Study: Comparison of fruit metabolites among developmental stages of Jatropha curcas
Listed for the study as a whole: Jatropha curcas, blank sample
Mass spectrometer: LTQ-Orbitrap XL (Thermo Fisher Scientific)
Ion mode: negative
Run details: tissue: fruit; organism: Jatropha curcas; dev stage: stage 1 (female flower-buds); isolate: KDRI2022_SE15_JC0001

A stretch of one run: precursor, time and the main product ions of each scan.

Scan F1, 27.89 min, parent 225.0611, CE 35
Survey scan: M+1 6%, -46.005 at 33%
179.129; 1000
207.050; 74

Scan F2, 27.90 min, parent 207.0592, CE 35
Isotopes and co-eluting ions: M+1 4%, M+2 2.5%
74.104; 371
134.049; 59
161.110; 217
163.120; 85
173.035; 1000
189.194; 71

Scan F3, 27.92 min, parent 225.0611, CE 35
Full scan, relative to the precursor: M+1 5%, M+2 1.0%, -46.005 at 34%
179.045; 1000
207.077; 83

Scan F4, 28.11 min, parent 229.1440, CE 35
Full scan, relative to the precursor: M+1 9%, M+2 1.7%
185.241; 32
211.139; 1000

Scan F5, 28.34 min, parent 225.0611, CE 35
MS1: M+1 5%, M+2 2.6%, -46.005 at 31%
179.062; 1000
207.107; 66

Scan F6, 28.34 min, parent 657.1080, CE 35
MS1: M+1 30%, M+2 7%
271.112; 23
285.136; 34
299.048; 84
300.087; 25
313.069; 1000
314.045; 226
315.055; 41
328.021; 280
329.128; 718
343.114; 569
459.195; 30
473.145; 89
491.110; 611
505.128; 58
625.138; 230

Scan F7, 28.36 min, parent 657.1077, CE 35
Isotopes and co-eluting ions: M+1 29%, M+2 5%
285.132; 27
298.116; 31
299.096; 72
300.110; 24
313.108; 1000
314.071; 174
315.144; 34
327.248; 29
328.126; 241
329.086; 623
343.045; 605
473.154; 80
491.081; 554
505.137; 47
625.079; 206

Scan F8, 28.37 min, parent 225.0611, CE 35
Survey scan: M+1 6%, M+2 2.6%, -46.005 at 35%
179.097; 1000
207.191; 71

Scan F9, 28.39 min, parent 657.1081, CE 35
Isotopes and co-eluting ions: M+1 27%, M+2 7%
270.953; 25
285.078; 29
298.056; 22
299.017; 59
300.130; 24
313.069; 1000
313.977; 182
315.117; 49
327.312; 31
328.049; 228
329.066; 695
343.023; 618
459.158; 21
473.150; 71
491.091; 585
505.169; 45
625.031; 206

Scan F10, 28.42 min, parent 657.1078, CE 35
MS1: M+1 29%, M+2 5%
271.166; 24
285.046; 41
299.061; 77
300.136; 28
313.107; 1000
314.084; 169
315.016; 30
328.012; 262
329.078; 686
343.041; 559
441.110; 22
459.149; 20
473.140; 79
491.066; 570
505.159; 42
625.074; 200

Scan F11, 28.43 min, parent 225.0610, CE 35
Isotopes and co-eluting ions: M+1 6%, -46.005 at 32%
179.141; 1000
207.185; 52

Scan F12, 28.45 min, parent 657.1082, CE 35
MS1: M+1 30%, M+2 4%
285.098; 32
299.024; 67
313.057; 1000
314.023; 184
315.131; 34
328.065; 240
329.065; 660
343.073; 549
459.075; 30
473.090; 68
491.058; 588
505.086; 46
624.995; 188

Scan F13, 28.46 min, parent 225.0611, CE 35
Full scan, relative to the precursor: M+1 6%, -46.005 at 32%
179.087; 1000
207.017; 86

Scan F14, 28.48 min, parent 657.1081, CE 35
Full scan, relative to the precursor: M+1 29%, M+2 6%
271.135; 26
285.173; 25
299.070; 50
300.135; 29
313.043; 1000
313.999; 179
315.125; 47
328.024; 197
329.064; 706
343.032; 597
472.988; 99
491.053; 636
505.121; 46
624.972; 203

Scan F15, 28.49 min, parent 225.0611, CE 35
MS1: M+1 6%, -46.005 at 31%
179.117; 1000
207.085; 80

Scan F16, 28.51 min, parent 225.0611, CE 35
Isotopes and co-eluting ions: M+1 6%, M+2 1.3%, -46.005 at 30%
179.116; 1000
207.201; 82

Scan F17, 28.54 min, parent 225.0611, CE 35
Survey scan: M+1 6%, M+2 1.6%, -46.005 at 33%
179.074; 1000
207.089; 87

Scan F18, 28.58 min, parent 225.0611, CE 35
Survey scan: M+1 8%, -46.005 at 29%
179.073; 1000
207.156; 75

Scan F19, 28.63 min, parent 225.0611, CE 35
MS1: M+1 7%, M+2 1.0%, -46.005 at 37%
178.989; 1000
207.040; 83

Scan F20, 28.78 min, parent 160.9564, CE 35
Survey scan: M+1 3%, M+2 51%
57.081; 31
73.025; 111
89.124; 84
96.940; 70
100.990; 111
125.001; 1000
131.136; 104
133.011; 47
143.109; 270

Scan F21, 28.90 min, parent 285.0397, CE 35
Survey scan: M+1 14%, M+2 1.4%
133.170; 118
149.054; 82
151.068; 391
175.052; 836
197.095; 187
198.163; 127
199.066; 778
201.109; 238
213.156; 223
215.082; 76
217.029; 684
223.054; 142
226.137; 83
241.067; 1000
242.104; 116
243.070; 682
257.094; 241
267.075; 153

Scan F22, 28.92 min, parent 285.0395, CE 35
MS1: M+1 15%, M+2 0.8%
133.137; 115
149.112; 70
151.020; 363
175.056; 801
197.068; 226
199.064; 722
201.075; 255
213.141; 257
215.178; 102
217.075; 711
223.077; 137
239.054; 70
240.256; 97
241.074; 1000
242.085; 123
243.084; 606
257.004; 222
267.180; 166

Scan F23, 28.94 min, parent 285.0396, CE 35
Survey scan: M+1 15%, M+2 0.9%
133.091; 109
149.129; 60
151.082; 366
175.057; 831
197.149; 232
198.168; 153
199.058; 851
201.146; 191
213.072; 227
215.096; 70
217.078; 687
223.103; 121
226.116; 68
241.020; 1000
242.012; 111
243.054; 613
257.134; 217
267.113; 182

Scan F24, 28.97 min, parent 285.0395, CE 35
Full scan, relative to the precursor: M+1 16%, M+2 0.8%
133.119; 111
149.091; 91
151.008; 316
175.035; 868
197.110; 211
198.050; 115
199.068; 886
201.126; 230
213.113; 229
215.066; 90
217.083; 710
223.145; 133
240.212; 86
241.101; 1000
242.220; 160
243.021; 582
257.087; 243
266.995; 166

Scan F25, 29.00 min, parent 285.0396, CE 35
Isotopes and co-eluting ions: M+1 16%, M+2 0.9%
133.071; 89
149.112; 105
151.121; 386
171.088; 74
175.065; 811
197.059; 230
198.073; 124
199.075; 843
201.016; 259
213.117; 225
215.041; 87
217.036; 646
223.078; 126
241.027; 1000
241.992; 127
243.115; 652
257.059; 206
267.008; 215

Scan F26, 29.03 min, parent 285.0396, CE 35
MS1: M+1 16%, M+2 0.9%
133.086; 103
149.152; 102
150.987; 342
175.037; 770
197.098; 184
198.166; 139
199.053; 765
201.089; 218
213.162; 185
215.167; 68
217.054; 607
223.103; 125
226.092; 66
241.079; 929
243.080; 550
257.057; 230
267.022; 142
285.042; 1000

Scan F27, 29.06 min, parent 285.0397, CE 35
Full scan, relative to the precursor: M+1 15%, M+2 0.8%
133.129; 115
149.067; 85
151.087; 364
171.050; 67
175.084; 851
197.050; 189
198.057; 125
199.071; 796
201.039; 207
213.116; 196
215.135; 85
217.065; 729
223.060; 98
226.035; 83
241.104; 1000
243.113; 568
257.046; 213
266.999; 176

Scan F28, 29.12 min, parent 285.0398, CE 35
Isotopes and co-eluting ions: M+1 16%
133.118; 104
149.015; 85
150.994; 351
175.049; 798
197.078; 181
198.241; 155
199.111; 760
201.108; 226
213.071; 201
217.065; 753
223.093; 140
226.159; 84
240.228; 103
241.113; 1000
242.165; 168
243.050; 573
257.121; 232
267.044; 187

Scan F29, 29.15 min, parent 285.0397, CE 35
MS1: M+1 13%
133.119; 100
149.089; 92
151.056; 305
175.114; 773
197.074; 220
198.111; 141
199.109; 713
201.091; 278
213.181; 195
215.110; 93
217.076; 750
223.125; 130
226.110; 70
241.051; 1000
242.058; 117
243.060; 606
257.103; 237
267.053; 180

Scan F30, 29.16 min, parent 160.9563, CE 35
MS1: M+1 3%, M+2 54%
59.043; 32
71.105; 24
85.064; 90
89.081; 90
101.090; 84
112.946; 80
115.019; 36
117.034; 69
125.036; 1000
131.117; 205
132.862; 31
141.031; 20
143.083; 54

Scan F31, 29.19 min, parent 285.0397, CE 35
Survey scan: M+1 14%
133.064; 143
149.132; 64
151.097; 370
175.141; 954
185.137; 72
197.017; 201
198.072; 167
199.161; 899
200.907; 379
213.128; 260
217.113; 800
223.066; 123
239.094; 69
241.114; 1000
242.083; 191
243.070; 674
257.074; 308
267.104; 276

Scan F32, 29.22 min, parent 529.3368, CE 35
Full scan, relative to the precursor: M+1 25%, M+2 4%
151.095; 237
177.160; 40
247.074; 29
271.287; 786
297.302; 468
323.288; 66
349.240; 28
367.185; 30
409.138; 42
427.423; 47
441.269; 77
449.456; 27
467.017; 114
483.214; 37
485.261; 163
492.366; 30
493.257; 103
511.177; 1000

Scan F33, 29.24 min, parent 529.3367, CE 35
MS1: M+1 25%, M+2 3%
151.165; 259
177.165; 104
271.161; 1000
297.313; 530
323.246; 92
349.078; 119
366.989; 91
427.184; 84
431.208; 58
441.171; 210
449.130; 95
467.027; 253
470.896; 45
483.191; 73
485.161; 262
493.139; 123
510.679; 297
511.341; 936

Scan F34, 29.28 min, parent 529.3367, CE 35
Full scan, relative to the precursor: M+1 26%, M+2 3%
151.025; 191
177.206; 61
271.237; 753
297.370; 379
308.766; 37
339.234; 48
348.974; 38
365.070; 45
427.207; 38
441.206; 90
467.186; 238
482.581; 45
483.341; 60
485.141; 231
493.182; 198
510.231; 115
511.359; 1000
514.881; 44

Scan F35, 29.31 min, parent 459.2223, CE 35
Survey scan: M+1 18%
247.132; 25
315.149; 579
356.426; 473
357.026; 1000
380.359; 69
386.796; 33
395.755; 79
396.825; 864
413.294; 56
414.420; 108
415.094; 33
439.720; 25

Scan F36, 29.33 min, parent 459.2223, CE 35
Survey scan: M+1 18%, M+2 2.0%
142.905; 250
161.092; 37
315.037; 472
343.150; 22
356.701; 1000
357.437; 21
396.818; 448
412.090; 35
414.859; 224
429.082; 24
441.239; 36

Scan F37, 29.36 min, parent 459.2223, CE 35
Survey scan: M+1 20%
142.978; 215
160.909; 54
205.182; 48
293.245; 26
315.079; 503
356.690; 1000
357.402; 77
369.185; 46
396.787; 751
399.319; 59
413.475; 22
414.808; 270
415.457; 25
441.120; 76

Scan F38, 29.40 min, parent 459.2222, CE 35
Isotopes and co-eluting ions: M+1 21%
142.846; 328
285.242; 40
309.166; 36
315.136; 546
327.238; 52
335.139; 30
339.010; 50
356.689; 1000
382.354; 30
387.419; 65
396.884; 841
397.734; 52
399.266; 32
408.287; 49
413.300; 40
414.812; 96
415.427; 103
439.457; 54

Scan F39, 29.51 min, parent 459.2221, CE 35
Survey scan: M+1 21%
143.030; 283
161.141; 35
253.151; 39
267.042; 64
296.269; 33
315.169; 629
320.963; 33
334.228; 38
356.294; 494
356.943; 1000
368.335; 37
373.938; 103
382.941; 111
397.419; 64
399.446; 71
415.077; 385
441.471; 85
443.075; 82

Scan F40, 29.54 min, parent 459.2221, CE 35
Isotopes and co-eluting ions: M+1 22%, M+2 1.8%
140.981; 34
143.004; 193
209.035; 20
249.231; 39
267.238; 23
315.066; 342
321.108; 27
327.157; 24
356.891; 1000
363.177; 31
381.265; 22
387.053; 41
396.837; 744
415.260; 25
430.906; 62
441.221; 236
445.052; 24

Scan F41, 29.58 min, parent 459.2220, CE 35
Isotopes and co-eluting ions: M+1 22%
147.179; 31
268.902; 54
315.327; 392
327.729; 31
354.684; 35
356.877; 1000
382.741; 22
395.092; 41
397.179; 161
407.185; 41
412.860; 212
414.934; 104
423.206; 38

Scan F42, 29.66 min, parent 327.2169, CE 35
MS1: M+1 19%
171.119; 612
177.226; 23
183.152; 27
185.152; 35
193.176; 59
197.162; 48
201.238; 67
209.239; 144
211.162; 433
221.154; 164
227.205; 39
229.134; 1000
239.205; 172
247.235; 81
273.303; 80
291.290; 797
307.271; 45
309.281; 298

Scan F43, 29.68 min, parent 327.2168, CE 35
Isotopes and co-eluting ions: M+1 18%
155.179; 80
171.168; 743
177.130; 32
183.104; 39
197.184; 42
201.187; 79
209.232; 121
211.123; 452
221.197; 164
227.127; 43
229.161; 1000
239.213; 186
247.258; 95
258.190; 24
273.216; 89
291.225; 796
307.183; 27
309.285; 311

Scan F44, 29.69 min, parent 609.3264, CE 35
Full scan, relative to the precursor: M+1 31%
351.328; 63
377.421; 34
395.310; 85
403.335; 32
421.231; 52
429.328; 60
439.304; 225
447.305; 92
465.314; 350
483.290; 1000
511.381; 40
529.201; 49
547.168; 126
565.225; 363
573.477; 20
591.342; 242

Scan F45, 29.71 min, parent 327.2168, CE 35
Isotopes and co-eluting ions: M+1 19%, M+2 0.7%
155.191; 75
165.147; 51
183.189; 39
185.198; 50
193.237; 45
197.220; 48
201.164; 132
203.162; 33
209.114; 118
211.172; 477
221.232; 172
227.143; 50
229.162; 1000
239.145; 198
247.234; 97
273.204; 89
291.246; 832
309.212; 366

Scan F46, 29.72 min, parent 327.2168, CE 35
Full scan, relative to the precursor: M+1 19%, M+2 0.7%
171.128; 825
172.196; 694
201.153; 83
202.136; 120
209.116; 50
210.135; 102
211.215; 207
212.175; 317
221.206; 83
222.244; 139
229.166; 435
230.136; 738
239.113; 56
240.160; 124
248.205; 117
274.295; 85
292.169; 1000
310.166; 429

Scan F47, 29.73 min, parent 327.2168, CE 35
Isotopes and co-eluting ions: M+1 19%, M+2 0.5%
155.141; 44
165.207; 37
171.098; 1000
183.203; 27
185.159; 30
193.206; 36
197.208; 29
201.179; 152
209.219; 99
211.236; 304
221.214; 147
227.179; 28
229.176; 661
239.150; 134
247.256; 73
273.275; 61
291.243; 649
309.304; 249

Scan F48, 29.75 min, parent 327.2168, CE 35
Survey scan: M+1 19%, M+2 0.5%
171.154; 1000
172.174; 875
194.209; 43
201.033; 175
202.139; 151
210.189; 107
211.125; 177
212.192; 320
221.081; 65
222.139; 135
229.223; 356
230.185; 715
239.102; 63
240.239; 157
274.330; 70
292.175; 944
308.184; 64
310.199; 435

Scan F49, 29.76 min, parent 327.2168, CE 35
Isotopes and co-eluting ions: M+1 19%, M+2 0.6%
155.165; 31
165.199; 33
171.107; 1000
185.108; 22
193.239; 33
201.195; 145
203.228; 28
209.178; 78
211.161; 250
213.272; 23
221.253; 123
227.250; 28
229.145; 550
239.166; 120
247.247; 56
273.288; 53
291.217; 458
309.259; 211

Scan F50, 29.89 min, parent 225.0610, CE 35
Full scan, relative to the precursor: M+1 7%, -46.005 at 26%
179.100; 1000
181.209; 64
207.155; 274

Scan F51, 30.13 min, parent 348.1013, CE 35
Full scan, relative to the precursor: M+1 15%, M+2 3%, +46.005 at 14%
207.099; 1000
304.059; 788

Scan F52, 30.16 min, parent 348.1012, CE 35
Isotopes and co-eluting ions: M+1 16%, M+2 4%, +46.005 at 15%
207.075; 1000
304.082; 856

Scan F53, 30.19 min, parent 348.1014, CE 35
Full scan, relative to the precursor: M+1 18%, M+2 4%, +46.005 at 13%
207.030; 1000
304.054; 826

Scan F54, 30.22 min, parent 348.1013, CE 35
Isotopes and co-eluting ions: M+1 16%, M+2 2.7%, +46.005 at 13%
207.037; 1000
304.022; 772

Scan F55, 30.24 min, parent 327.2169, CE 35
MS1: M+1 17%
171.165; 805
183.203; 309
185.170; 42
193.205; 64
195.076; 49
201.127; 96
209.159; 122
211.180; 659
221.195; 212
227.269; 42
229.139; 1000
239.189; 221
247.245; 58
269.302; 131
273.153; 70
291.177; 998
307.289; 47
309.230; 451

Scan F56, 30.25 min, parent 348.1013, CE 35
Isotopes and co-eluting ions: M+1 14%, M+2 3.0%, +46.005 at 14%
207.044; 1000
304.026; 851

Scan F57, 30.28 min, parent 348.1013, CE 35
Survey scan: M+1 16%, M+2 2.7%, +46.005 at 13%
207.048; 1000
304.063; 816

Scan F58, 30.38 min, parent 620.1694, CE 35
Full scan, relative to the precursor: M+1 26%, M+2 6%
271.075; 1000
285.005; 71
288.929; 88
348.175; 79
365.264; 88
434.050; 96
451.017; 112
456.746; 62
465.058; 703
465.985; 243
576.269; 148
582.889; 88
597.856; 190
600.974; 122
606.260; 156
607.192; 130
611.041; 536
611.659; 226

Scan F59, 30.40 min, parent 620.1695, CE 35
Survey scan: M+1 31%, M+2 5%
271.020; 353
284.979; 108
365.348; 220
429.523; 161
456.247; 274
457.107; 167
466.332; 101
519.201; 61
544.136; 121
565.178; 42
574.411; 55
575.842; 108
582.171; 48
588.850; 213
596.760; 75
598.532; 222
601.747; 194
611.020; 1000

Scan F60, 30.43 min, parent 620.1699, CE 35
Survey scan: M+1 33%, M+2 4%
207.176; 243
271.259; 1000
347.788; 260
377.388; 266
433.909; 386
444.183; 150
450.077; 214
451.204; 197
452.146; 177
456.129; 385
465.126; 201
466.297; 284
542.102; 167
576.398; 241
597.601; 222
606.145; 361
611.019; 618
611.636; 107
